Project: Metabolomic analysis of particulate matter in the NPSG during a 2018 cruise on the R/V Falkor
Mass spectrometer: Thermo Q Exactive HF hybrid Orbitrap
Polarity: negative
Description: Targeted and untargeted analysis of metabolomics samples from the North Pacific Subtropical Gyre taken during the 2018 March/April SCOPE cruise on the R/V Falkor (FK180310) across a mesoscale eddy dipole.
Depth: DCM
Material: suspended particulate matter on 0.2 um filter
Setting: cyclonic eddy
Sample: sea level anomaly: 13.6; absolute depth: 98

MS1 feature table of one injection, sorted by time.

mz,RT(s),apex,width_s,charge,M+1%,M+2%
74.024,5,6.2e5,3,-,-,-
75.008,5,6.1e5,4,-,-,-
100.003,5,4.8e5,4,-,-,-
154.061,5,4.7e5,4,-,-,-
100.039,5,4.6e5,6,-,-,-
88.003,5,4.5e5,5,-,-,-
87.019,5,3.9e5,5,-,-,-
143.035,5,3.7e5,5,-,-,-
165.041,5,3.5e5,6,-,-,-
72.008,5,3.5e5,4,-,-,-
169.051,5,3.1e5,5,-,-,-
112.998,5,3.0e5,4,-,-,-
128.034,5,2.4e5,4,-,-,-
96.911,5,2.4e5,5,-,-,-
124.014,5,1.8e5,3,-,-,-
115.003,5,1.7e5,7,-,-,-
94.913,5,1.5e5,6,-,-,-
135.043,5,1.1e5,4,-,-,-
73.016,6,4.8e5,3,-,-,-
178.902,7,6.3e5,4,-,-,-
96.987,7,3.4e5,4,-,-,-
144.974,8,3.5e5,6,-,-,-
440.861,8,3.3e5,7,-,-,-
506.833,8,2.3e5,5,-,-,-
80.011,9,4.7e5,22,-,-,-
272.883,9,1.9e5,13,-,-,-
192.911,9,1.4e5,7,-,-,-
89.023,9,1.4e5,15,-,-,-
157.086,9,1.3e5,6,-,-,-
195.905,10,4.4e5,8,-,-,-
60.869,10,3.3e5,6,-,-,-
166.050,10,1.3e5,7,-,-,-
260.122,10,9.3e4,7,-,-,-
196.903,10,8.6e4,4,-,-,-
61.037,11,1.5e5,7,-,-,-
257.140,11,1.4e5,6,-,-,-
103.039,11,1.3e5,15,-,-,-
83.049,11,1.1e5,8,-,-,-
117.055,11,1.1e5,15,-,-,-
60.973,12,1.4e5,11,-,-,-
389.182,12,1.1e5,8,-,-,-
227.371,13,2.3e5,15,-,-,-
231.124,13,8.8e4,7,-,-,-
336.328,14,1.4e5,15,-,-,-
61.008,15,1.6e5,18,-,-,-
261.135,15,1.3e5,41,-,-,-
60.979,15,1.3e5,12,-,-,-
239.140,15,1.1e5,16,-,-,-
125.035,15,1.0e5,5,-,-,-
203.056,15,9.3e4,6,-,-,-
61.009,16,1.9e5,15,-,-,-
60.974,16,1.9e5,45,-,-,-
199.097,16,1.7e5,36,-,-,-
61.027,17,2.5e5,11,-,-,-
349.187,17,1.2e5,10,-,-,-
290.133,17,1.2e5,16,-,-,-
87.008,18,4.8e5,16,-,-,-
227.366,18,2.0e5,7,-,-,-
225.113,18,1.2e5,13,-,-,-
61.001,20,5.6e5,12,-,-,-
124.998,20,1.6e5,55,-,-,-
166.050,20,1.3e5,7,-,-,-
215.165,20,1.2e5,10,-,-,-
123.044,22,1.4e5,10,-,-,-
359.172,22,1.1e5,18,-,-,-
82.040,23,6.8e5,4,-,-,-
65.013,23,6.7e5,7,-,-,-
136.051,23,5.9e5,4,-,-,-
65.997,23,5.8e5,6,-,-,-
68.013,23,5.5e5,4,-,-,-
123.055,23,4.8e5,7,-,-,-
60.869,23,4.7e5,13,-,-,-
163.062,23,4.6e5,6,-,-,-
150.066,23,3.9e5,6,-,-,-
81.045,23,3.9e5,5,-,-,-
122.035,23,3.8e5,5,-,-,-
138.066,23,3.2e5,12,-,-,-
107.024,23,3.1e5,9,-,-,-
147.067,23,3.0e5,10,-,-,-
95.024,23,2.8e5,12,-,-,-
61.027,23,2.5e5,15,-,-,-
186.078,23,2.4e5,27,-,-,-
99.019,23,2.1e5,6,-,-,-
146.071,23,2.0e5,12,-,-,-
96.056,23,2.0e5,13,-,-,-
162.066,23,1.9e5,15,-,-,-
149.046,23,1.8e5,12,-,-,-
127.050,23,1.3e5,10,-,-,-
80.964,24,5.1e5,21,-,-,-
87.044,24,4.3e5,118,-,-,-
363.166,24,2.0e5,36,-,-,-
101.023,24,1.4e5,55,-,-,-
277.166,24,1.4e5,33,-,-,-
169.086,24,1.2e5,20,-,-,-
260.122,25,1.6e5,24,-,-,-
227.201,26,1.3e5,34,-,-,-
287.151,26,1.2e5,14,-,-,-
127.075,26,8.4e4,5,-,-,-
336.328,27,1.7e5,26,-,-,-
349.187,27,1.0e5,25,-,-,-
255.124,27,8.5e4,8,-,-,-
227.363,28,1.9e5,10,-,-,-
119.034,28,1.3e5,23,-,-,-
231.123,28,1.0e5,12,-,-,-
60.973,29,1.3e5,10,-,-,-
189.113,29,1.0e5,8,-,-,-
91.021,30,2.7e5,33,-,-,-
433.244,30,1.3e5,8,-,-,-
365.182,30,1.1e5,8,-,-,-
82.029,31,6.5e5,6,-,-,-
82.040,31,6.4e5,6,-,-,-
65.013,31,5.8e5,5,-,-,-
131.035,31,5.1e5,11,-,-,-
124.051,31,2.9e5,19,-,-,-
173.082,31,2.3e5,21,-,-,-
125.035,31,2.1e5,15,-,-,-
128.034,31,1.7e5,21,-,-,-
96.008,31,1.4e5,11,-,-,-
117.091,31,9.0e4,9,-,-,-
139.075,32,8.7e4,5,-,-,-
61.018,33,2.5e5,5,-,-,-
118.040,34,4.8e5,17,-,-,-
134.035,34,4.8e5,16,-,-,-
130.040,34,4.7e5,10,-,-,-
93.008,34,2.5e5,12,-,-,-
213.113,34,1.2e5,16,-,-,-
449.240,34,9.2e4,8,-,-,-
73.028,34,4.0e5,69,-,-,-
61.027,34,2.1e5,12,-,-,-
103.039,34,1.6e5,74,-,-,-
331.140,34,1.6e5,35,-,-,-
89.060,34,1.0e5,14,-,-,-
185.118,34,1.0e5,16,-,-,-
205.159,35,9.6e4,10,-,-,-
225.113,35,9.5e4,14,-,-,-
117.054,36,1.3e5,14,-,-,-
127.075,36,1.0e5,7,-,-,-
325.185,36,8.8e4,10,-,-,-
227.358,37,2.1e5,12,-,-,-
119.034,37,1.6e5,4,-,-,-
389.182,37,1.4e5,8,-,-,-
229.144,38,1.9e5,82,-,-,-
261.098,38,1.4e5,14,-,-,-
293.125,38,1.2e5,18,-,-,-
249.098,39,1.6e5,38,-,-,-
120.056,40,5.0e5,16,-,-,-
89.023,40,1.6e5,7,-,-,-
301.166,40,1.6e5,49,-,-,-
140.965,40,1.0e5,10,-,-,-
245.140,41,1.8e5,63,-,-,-
60.979,41,1.3e5,6,-,-,-
65.013,43,5.5e5,8,-,-,-
95.024,43,1.8e5,28,-,-,-
108.019,43,1.6e5,7,-,-,-
319.140,43,1.5e5,21,-,-,-
60.973,43,1.4e5,14,-,-,-
111.044,43,1.2e5,14,-,-,-
61.027,44,2.7e5,30,-,-,-
61.010,44,1.6e5,14,-,-,-
290.133,44,1.4e5,27,-,-,-
60.960,44,1.2e5,12,-,-,-
61.009,45,1.8e5,33,-,-,-
105.045,46,5.8e5,9,-,-,-
92.024,46,5.5e5,7,-,-,-
130.040,46,5.4e5,4,-,-,-
148.051,46,5.3e5,4,-,-,-
121.051,46,5.0e5,17,-,-,-
131.035,46,4.6e5,9,-,-,-
157.051,46,4.6e5,4,-,-,-
171.067,46,4.5e5,4,-,-,-
147.067,46,3.2e5,16,-,-,-
162.067,46,2.4e5,15,-,-,-
122.035,46,2.3e5,19,-,-,-
198.078,46,2.2e5,29,-,-,-
121.040,46,2.2e5,7,-,-,-
99.019,46,2.1e5,16,-,-,-
108.056,46,1.9e5,11,-,-,-
149.046,46,1.8e5,9,-,-,-
97.040,46,1.7e5,9,-,-,-
213.073,46,1.2e5,6,-,-,-
293.161,46,9.4e4,14,-,-,-
61.002,47,5.4e5,5,-,-,-
169.086,48,1.7e5,18,-,-,-
180.957,48,1.6e5,28,-,-,-
125.035,48,1.2e5,11,-,-,-
166.050,48,1.0e5,11,-,-,-
165.019,49,2.0e5,30,-,-,-
277.166,49,1.9e5,39,-,-,-
449.240,49,1.0e5,10,-,-,-
227.351,50,2.2e5,23,-,-,-
117.091,50,1.1e5,5,-,-,-
125.060,50,9.2e4,7,-,-,-
167.071,50,7.3e4,5,-,-,-
261.098,51,9.9e4,4,-,-,-
140.965,51,8.8e4,7,-,-,-
127.075,51,8.1e4,9,-,-,-
293.124,52,1.5e5,22,-,-,-
96.008,52,1.2e5,20,-,-,-
165.077,52,1.1e5,11,-,-,-
119.034,52,9.8e4,6,-,-,-
138.019,52,7.2e4,10,-,-,-
225.113,53,9.9e4,5,-,-,-
393.213,54,1.5e5,5,-,-,-
373.187,54,1.5e5,56,-,-,-
246.930,55,1.3e5,20,-,-,-
275.150,56,2.3e5,38,-,-,-
247.082,56,1.0e5,7,-,-,-
199.061,56,9.4e4,11,-,-,-
403.198,56,8.0e4,10,-,-,-
60.956,57,3.2e5,16,-,-,-
146.071,57,1.3e5,11,-,-,-
89.023,57,1.3e5,12,-,-,-
95.979,58,4.3e5,214,-,-,-
60.977,58,1.7e5,20,-,-,-
285.135,58,1.6e5,27,-,-,-
215.165,58,1.5e5,28,-,-,-
365.182,58,1.2e5,13,-,-,-
305.124,58,2.7e5,17,-,-,-
83.049,58,1.4e5,15,-,-,-
157.086,59,1.6e5,30,-,-,-
205.159,59,1.2e5,6,-,-,-
235.082,60,1.7e5,49,-,-,-
180.957,60,1.2e5,8,-,-,-
137.940,60,1.1e5,17,-,-,-
114.935,61,4.8e5,58,-,-,-
61.009,61,1.7e5,28,-,-,-
239.140,61,1.3e5,8,-,-,-
92.024,62,3.4e5,11,-,-,-
61.027,63,3.4e5,14,-,-,-
61.017,63,2.7e5,23,-,-,-
329.161,63,1.8e5,59,-,-,-
117.055,63,1.2e5,25,-,-,-
123.044,63,1.1e5,24,-,-,-
125.060,63,9.8e4,17,-,-,-
60.869,64,5.5e5,33,-,-,-
114.935,64,5.2e5,6,-,-,-
299.150,64,1.6e5,64,-,-,-
100.039,64,1.6e5,14,-,-,-
65.997,65,2.6e5,14,-,-,-
227.092,65,1.3e5,43,-,-,-
133.050,65,1.3e5,9,-,-,-
189.113,65,9.1e4,8,-,-,-
119.034,65,8.7e4,6,-,-,-
195.905,66,1.1e5,13,-,-,-
290.133,67,1.2e5,10,-,-,-
247.082,67,1.1e5,6,-,-,-
117.018,69,1.1e5,4,-,-,-
449.240,69,8.7e4,9,-,-,-
157.015,69,8.5e4,10,-,-,-
169.086,69,1.4e5,27,-,-,-
213.073,70,1.2e5,12,-,-,-
101.034,70,1.2e5,8,-,-,-
231.124,70,9.5e4,11,-,-,-
60.967,72,6.1e5,6,-,-,-
60.957,72,3.0e5,25,-,-,-
60.979,73,1.6e5,28,-,-,-
393.214,73,1.4e5,14,-,-,-
299.114,73,1.2e5,11,-,-,-
227.345,74,1.9e5,15,-,-,-
373.187,74,1.6e5,28,-,-,-
283.119,74,1.3e5,9,-,-,-
213.113,74,7.5e4,6,-,-,-
61.027,75,3.1e5,51,-,-,-
161.046,75,8.8e4,6,-,-,-
105.045,76,4.8e5,5,-,-,-
133.051,76,2.2e5,6,-,-,-
185.154,76,2.0e5,17,-,-,-
294.904,76,1.8e5,16,-,-,-
146.072,76,1.4e5,8,-,-,-
198.078,76,1.3e5,7,-,-,-
99.019,76,1.3e5,17,-,-,-
60.870,77,5.4e5,8,-,-,-
363.166,77,2.0e5,31,-,-,-
166.050,77,1.1e5,9,-,-,-
60.975,78,1.3e5,19,-,-,-
162.067,78,1.3e5,9,-,-,-
227.341,79,1.9e5,17,-,-,-
60.869,80,4.7e5,6,-,-,-
68.013,80,3.5e5,5,-,-,-
65.997,80,3.3e5,12,-,-,-
319.140,80,1.9e5,31,-,-,-
205.108,80,1.5e5,17,-,-,-
261.099,80,1.3e5,17,-,-,-
246.930,80,1.1e5,11,-,-,-
89.023,80,9.7e4,6,-,-,-
60.974,80,2.0e5,23,-,-,-
114.935,81,4.3e5,7,-,-,-
61.004,81,1.5e5,15,-,-,-
301.130,81,1.5e5,107,-,-,-
119.034,81,1.3e5,13,-,-,-
325.185,81,1.2e5,5,-,-,-
117.018,82,1.3e5,12,-,-,-
111.044,82,1.0e5,29,-,-,-
321.156,82,1.0e5,6,-,-,-
206.075,83,1.3e5,10,-,-,-
169.098,83,7.8e4,7,-,-,-
199.097,84,1.8e5,28,-,-,-
124.998,84,1.5e5,29,-,-,-
239.140,84,1.2e5,14,-,-,-
200.173,84,1.1e5,35,-,-,-
65.013,85,3.7e5,16,-,-,-
61.036,85,2.5e5,44,-,-,-
122.035,85,2.1e5,11,-,-,-
311.169,85,1.5e5,45,-,-,-
449.240,85,1.1e5,5,-,-,-
61.009,86,2.0e5,31,-,-,-
389.218,86,9.5e4,8,-,-,-
363.166,87,1.7e5,13,-,-,-
403.198,87,1.2e5,10,-,-,-
118.040,88,3.1e5,18,-,-,-
133.051,88,2.3e5,7,-,-,-
349.187,88,1.7e5,51,-,-,-
93.008,88,1.6e5,8,-,-,-
299.114,88,9.1e4,6,-,-,-
325.185,88,9.1e4,5,-,-,-
114.935,89,4.5e5,5,-,-,-
61.010,89,1.8e5,16,-,-,-
285.135,89,1.6e5,7,-,-,-
389.182,89,1.4e5,51,-,-,-
89.023,89,1.1e5,6,-,-,-
260.122,90,1.5e5,38,-,-,-
128.034,90,1.4e5,22,-,-,-
246.930,90,1.1e5,8,-,-,-
186.078,91,2.1e5,15,-,-,-
365.182,91,1.4e5,21,-,-,-
144.056,91,1.2e5,10,-,-,-
247.101,91,5.7e5,5,-,-,-
146.072,92,1.7e5,15,-,-,-
300.128,92,1.4e5,4,-,-,-
343.273,92,1.0e5,5,-,-,-
278.143,93,6.1e5,6,-,-,-
60.869,93,5.9e5,13,-,-,-
144.964,93,5.4e5,6,-,-,-
61.018,93,2.2e5,12,-,-,-
227.338,93,2.0e5,17,-,-,-
449.240,93,1.4e5,6,-,-,-
225.113,93,1.2e5,7,-,-,-
359.268,94,4.0e5,13,-,-,-
293.176,94,4.0e5,9,-,-,-
345.156,94,1.9e5,37,-,-,-
239.140,94,9.5e4,8,-,-,-
356.246,95,1.9e5,16,-,-,-
255.124,95,1.6e5,6,-,-,-
166.050,95,1.4e5,8,-,-,-
114.019,95,1.4e5,31,-,-,-
309.171,95,1.3e5,5,-,-,-
355.240,96,1.8e5,6,-,-,-
134.035,97,3.3e5,17,-,-,-
133.051,97,2.6e5,7,-,-,-
110.035,97,2.4e5,28,-,-,-
354.234,97,2.1e5,7,-,-,-
138.066,97,1.9e5,21,-,-,-
227.342,97,1.7e5,7,-,-,-
95.024,97,1.7e5,26,-,-,-
171.138,98,5.6e5,8,-,-,-
186.154,98,2.3e5,4,-,-,-
125.035,98,1.3e5,21,-,-,-
290.133,99,1.4e5,14,-,-,-
172.138,100,4.5e5,6,-,-,-
61.002,100,3.5e5,13,-,-,-
173.118,100,2.0e5,6,-,-,-
393.214,100,1.5e5,28,-,-,-
64.000,100,1.3e5,11,-,-,-
321.155,100,1.2e5,7,-,-,-
374.257,101,3.3e5,13,-,-,-
61.028,101,1.3e5,7,-,-,-
357.192,101,1.0e5,6,-,-,-
60.869,102,5.3e5,9,-,-,-
358.262,102,4.7e5,9,-,-,-
373.250,102,3.1e5,10,-,-,-
357.255,102,2.6e5,12,-,-,-
375.262,102,2.4e5,12,-,-,-
372.243,102,1.6e5,14,-,-,-
151.039,102,9.2e4,6,-,-,-
201.113,103,2.9e5,40,-,-,-
61.009,103,1.9e5,18,-,-,-
293.161,103,1.2e5,6,-,-,-
261.098,103,1.2e5,20,-,-,-
119.034,103,1.1e5,17,-,-,-
146.024,103,9.4e4,6,-,-,-
389.182,103,1.5e5,34,-,-,-
247.082,103,1.1e5,7,-,-,-
255.124,103,1.0e5,4,-,-,-
360.277,103,1.0e5,9,-,-,-
215.165,104,1.8e5,21,-,-,-
199.133,104,1.6e5,56,-,-,-
153.091,104,1.3e5,18,-,-,-
117.928,104,9.5e4,6,-,-,-
117.018,104,9.1e4,7,-,-,-
377.278,105,2.8e5,14,-,-,-
361.284,105,2.6e5,9,-,-,-
180.957,105,1.2e5,38,-,-,-
159.102,106,1.5e5,10,-,-,-
283.119,108,1.4e5,18,-,-,-
329.161,108,1.4e5,31,-,-,-
449.240,108,1.3e5,9,-,-,-
560.876,108,1.1e5,10,-,-,-
200.173,108,1.0e5,15,-,-,-
150.055,108,8.2e4,17,-,-,-
60.869,109,5.4e5,11,-,-,-
